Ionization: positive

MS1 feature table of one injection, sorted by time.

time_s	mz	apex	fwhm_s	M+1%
1018	569.569	2.5e1	2	-
1018	611.632	2.2e1	7	-
1018	639.659	1.9e1	4	-
1018	664.452	1.6e1	4	-
1018	170.103	1.5e1	7	-
1018	528.547	1.5e1	6	-
1018	550.533	3.8e1	9	-
1018	146.983	3.1e1	6	-
1018	581.572	3.0e1	5	-
1018	408.369	1.3e1	4	-
1019	588.530	3.0e1	4	-
1019	261.127	1.6e1	5	-
1019	526.528	3.0e1	10	-
1019	589.550	2.3e1	3	-
1019	557.468	2.2e1	6	-
1019	577.543	2.1e1	5	-
1020	646.617	4.3e1	2	-
1020	637.635	2.9e1	8	-
1020	765.472	2.7e1	4	-
1020	636.640	4.5e1	7	-
1020	607.578	3.1e1	5	-
1020	633.600	2.6e1	8	-
1020	609.613	2.4e1	4	-
1020	551.516	2.0e1	5	-
1020	694.476	1.5e1	3	-
1021	580.583	6.3e1	4	-
1021	494.456	2.4e1	5	-
1021	112.086	2.2e1	8	-
1021	622.623	5.9e1	8	-
1021	604.569	4.5e1	4	-
1021	576.552	4.1e1	8	-
1021	644.602	3.1e1	7	-
1021	443.333	2.6e1	7	-
1021	570.587	2.4e1	6	-
1021	577.382	2.2e1	5	-
1021	518.448	1.6e1	5	-
1021	952.553	1.5e1	3	-
1021	527.526	1.3e1	8	-
1022	685.429	6.8e1	7	-
1022	679.452	2.6e1	6	-
1022	587.513	1.8e1	5	-
1022	173.134	1.7e1	3	-
1023	376.316	6.3e1	3	-
1023	240.232	5.4e1	3	-
1023	212.199	3.7e1	4	-
1023	338.997	2.7e1	4	-
1023	249.166	2.4e1	3	-
1023	175.148	3.5e1	4	-
1023	541.446	3.2e1	3	-
1024	954.608	6.0e1	5	52
1024	650.643	4.8e1	4	-
1024	146.980	3.1e1	6	-
1024	651.656	2.3e1	4	-
1024	539.536	2.2e1	3	-
1025	670.626	2.4e1	10	-
1025	640.665	1.8e1	5	-
1025	567.452	1.2e1	5	-
1025	552.533	4.9e1	6	-
1025	648.626	4.9e1	3	-
1025	624.625	3.8e1	6	-
1025	548.502	3.7e1	5	-
1025	561.510	3.2e1	7	-
1025	581.575	3.0e1	8	-
1025	509.463	2.8e1	3	-
1025	520.472	2.5e1	6	-
1025	690.681	2.4e1	4	-
1025	751.499	2.4e1	8	-
1025	649.466	2.0e1	6	-
1026	536.515	4.4e1	9	-
1026	487.359	3.5e1	6	-
1026	429.308	3.4e1	6	-
1026	638.662	3.0e1	6	-
1026	583.602	2.5e1	6	-
1026	102.091	2.1e1	17	-
1026	305.153	1.5e1	4	-
1026	500.507	1.4e1	3	-
1026	182.190	5.6e1	14	-
1026	632.611	5.5e1	6	-
1026	357.261	5.2e1	14	-
1026	609.604	4.3e1	4	-
1026	664.664	3.0e1	4	-
1026	528.420	2.5e1	5	-
1026	557.466	2.3e1	5	-
1026	531.461	1.9e1	4	-
1027	636.629	5.8e1	5	-
1027	622.630	5.7e1	3	-
1027	551.525	3.2e1	3	-
1027	574.539	3.2e1	4	-
1027	668.647	2.6e1	5	-
1027	651.664	2.3e1	4	-
1027	710.649	1.7e1	4	-
1027	592.572	7.1e1	16	57
1027	568.573	5.5e1	13	-
1027	662.652	4.8e1	15	-
1027	602.554	4.7e1	15	-
1027	508.480	2.4e1	6	-
1028	588.536	3.8e1	3	-
1028	595.591	3.6e1	17	-
1028	553.543	3.5e1	10	-
1028	537.500	3.3e1	3	-
1028	520.481	2.5e1	3	-
1028	413.270	7.3e1	10	-
1028	578.559	6.7e1	12	52
1028	634.618	6.1e1	6	-
1028	646.621	5.8e1	15	47
1028	596.603	5.7e1	6	-
1028	604.570	5.5e1	18	-
1028	590.558	5.3e1	14	50
1028	510.495	3.9e1	9	-
1028	570.578	3.8e1	4	-
1028	585.494	3.3e1	3	-
1028	525.503	2.6e1	5	-
1028	473.352	2.2e1	4	-
1028	454.394	2.1e1	6	-
1028	764.508	1.2e1	5	-
1029	582.581	5.7e1	9	-
1029	399.308	4.6e1	8	-
1029	560.508	3.8e1	12	-
1029	563.533	3.3e1	4	-
1029	663.660	2.6e1	9	-
1029	570.449	2.5e1	5	-
1029	575.397	2.4e1	3	-
1029	559.480	2.3e1	6	-
1029	576.544	5.6e1	12	-
1029	401.290	5.0e1	16	-
1029	638.643	4.7e1	11	-
1029	562.534	4.5e1	7	-
1029	540.537	3.9e1	5	-
1029	565.542	2.8e1	6	-
1029	494.459	2.6e1	5	-
1029	732.728	1.3e1	4	-
1030	566.559	6.7e1	8	-
1030	622.615	6.7e1	27	-
1030	660.638	5.2e1	8	-
1030	587.515	2.7e1	6	-
1030	639.654	2.4e1	4	-
1030	673.637	1.7e1	5	-
1030	648.634	5.8e1	6	-
1030	620.609	5.8e1	4	-
1030	632.595	5.1e1	5	-
1030	605.565	3.6e1	3	-
1030	623.626	3.6e1	7	-
1030	631.577	2.6e1	5	-
1030	547.491	2.3e1	5	-
1030	542.557	2.1e1	9	-
1030	495.458	2.0e1	5	-
1030	420.318	1.9e1	5	-
1031	618.590	6.1e1	23	-
1031	550.524	5.5e1	10	-
1031	596.610	5.3e1	4	-
1031	441.303	4.9e1	6	-
1031	146.982	4.4e1	22	-
1031	597.606	3.2e1	14	-
1031	523.491	3.0e1	12	-
1031	573.497	2.9e1	7	-
1031	563.520	2.8e1	9	-
1031	401.283	5.2e1	4	-
1031	524.508	4.9e1	10	-
1031	588.541	3.8e1	4	-
1031	102.126	3.2e1	8	-
1031	577.531	3.0e1	3	-
1031	704.688	2.3e1	5	-
1031	505.434	1.7e1	4	-
1032	594.591	7.2e1	15	-
1032	644.602	5.1e1	8	-
1032	554.557	4.1e1	13	-
1032	419.308	3.7e1	5	-
1032	512.517	3.3e1	8	-
1032	642.584	2.9e1	5	-
1032	601.539	2.1e1	6	-
1032	630.588	4.7e1	4	-
1032	589.532	3.4e1	6	-
1032	635.621	2.5e1	7	-
1032	509.474	2.5e1	5	-
1032	529.415	2.0e1	3	-
1032	641.575	1.9e1	5	-
1033	608.598	7.1e1	3	-
1033	552.546	5.8e1	13	-
1033	662.652	4.1e1	4	-
1033	557.464	2.3e1	4	-
1033	685.631	1.8e1	4	-
1033	726.679	1.5e1	8	-
1034	574.525	4.5e1	11	-
1034	584.598	2.9e1	8	-
1034	393.300	1.9e1	3	-
1034	580.579	7.0e1	9	-
1034	385.293	4.2e1	12	-
1034	534.490	3.9e1	6	-
1034	676.668	3.9e1	4	-
1034	619.586	3.7e1	4	-
1034	575.410	3.3e1	5	-
1034	406.332	2.9e1	4	-
1034	705.526	2.7e1	4	-
1034	598.525	2.7e1	4	-
1034	665.675	2.5e1	4	-
1034	506.454	2.1e1	6	-
1034	507.455	2.1e1	11	-
1035	578.560	6.1e1	5	-
1035	566.552	5.9e1	13	-
1035	614.515	3.8e1	4	-
